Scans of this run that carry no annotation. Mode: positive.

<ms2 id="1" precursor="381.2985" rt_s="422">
<mz>95.0088 102.9722 128.9883 130.9985 133.9952 139.0080 140.9849 142.9793 142.9986 145.0025 149.0783 152.9924 153.0287 154.9996 155.9845 157.0134 162.0975 168.0051 176.9897 184.9840 185.0098 189.0062 197.0229 199.0023 204.0243 211.0875 217.0364 241.0711 255.0783 284.0642 339.1849 341.1766 342.0541 357.1948 358.1945 381.2990</mz>
<intensity>7 8 8 16 7 6 18 6 8 12 10 8 13 16 8 12 10 8 7 12 8 15 10 7 8 16 8 7 10 7 8 12 9 11 11 100</intensity>
</ms2>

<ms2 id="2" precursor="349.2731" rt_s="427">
<mz>150.0481 174.0876 237.1144 291.1993 347.1764 349.2740</mz>
<intensity>7 5 11 4 5 100</intensity>
</ms2>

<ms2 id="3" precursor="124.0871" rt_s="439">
<mz>98.0078 124.0860</mz>
<intensity>10 100</intensity>
</ms2>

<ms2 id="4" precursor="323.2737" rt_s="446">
<mz>79.0550 86.0967 89.0538 105.0704 107.0743 119.0909 142.0759 163.1374 173.1330 175.1402 187.1508 192.0767 193.0956 205.1980 212.0504 213.1617 214.1673 219.1146 226.8822 227.1820 237.0786 241.1855 243.2082 251.0911 255.2380 259.2176 261.8964 263.1080 267.1225 270.2295 280.1122 293.1189 319.2271 321.2439 323.2731</mz>
<intensity>9 3 4 5 4 9 6 4 4 3 9 3 6 5 4 19 5 3 3 4 2 2 4 3 6 3 2 3 3 5 7 3 5 8 100</intensity>
</ms2>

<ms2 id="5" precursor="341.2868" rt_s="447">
<mz>85.0618 95.0865 106.0735 110.0669 120.0871 121.1096 123.1266 132.8440 133.1022 133.1601 159.1148 187.1464 193.1991 199.1542 203.1847 213.1630 229.1935 233.1927 239.1800 241.1924 242.2051 245.1858 247.2085 253.2103 256.1107 266.1056 283.1587 296.3014 313.2845 321.3299 323.2715 324.2812 339.1749 339.2138 339.3181 341.2882</mz>
<intensity>20 14 11 19 7 11 7 7 8 6 11 20 10 16 7 10 27 11 6 14 16 14 7 7 12 10 10 9 10 10 100 57 10 7 11 79</intensity>
</ms2>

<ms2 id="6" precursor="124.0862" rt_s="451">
<mz>83.0619 107.0573 124.0855</mz>
<intensity>6 4 100</intensity>
</ms2>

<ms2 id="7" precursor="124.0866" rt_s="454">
<mz>81.0663 124.0868</mz>
<intensity>12 100</intensity>
</ms2>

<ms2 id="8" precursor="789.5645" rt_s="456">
<mz>87.9767 130.1071 171.0812 195.1394 281.0954 291.1596 335.1834 341.2754 351.2108 357.2576 358.2829 361.3047 375.2979 377.1931 382.7662 397.2698 398.2718 414.2334 415.2819 431.2729 433.2957 447.3629 455.1704 473.3939 481.1372 488.3238 508.3045 521.2963 524.4983 533.8612 536.5406 605.5506 765.4382 777.5294 781.2427 789.5678</mz>
<intensity>5 6 7 6 5 4 7 6 9 6 8 6 5 5 6 32 10 5 20 8 5 6 3 7 7 5 5 4 6 5 3 5 6 4 5 100</intensity>
</ms2>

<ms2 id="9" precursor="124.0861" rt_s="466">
<mz>83.0611 118.9657 124.0875</mz>
<intensity>14 7 100</intensity>
</ms2>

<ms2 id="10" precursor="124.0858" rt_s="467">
<mz>123.0926 124.0373 124.0870 124.2707 124.5857</mz>
<intensity>9 25 100 3 3</intensity>
</ms2>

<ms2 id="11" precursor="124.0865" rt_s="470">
<mz>83.0643 101.0474 106.0700 124.0882</mz>
<intensity>8 11 12 100</intensity>
</ms2>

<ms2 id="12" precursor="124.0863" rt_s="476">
<mz>83.0669 124.0862</mz>
<intensity>8 100</intensity>
</ms2>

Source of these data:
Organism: Homo sapiens
Instrument: maXis
Clinical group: liver cirrhosis
Material: feces
Extract: methanol-water (1:1)
Method: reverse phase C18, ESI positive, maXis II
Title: twin study
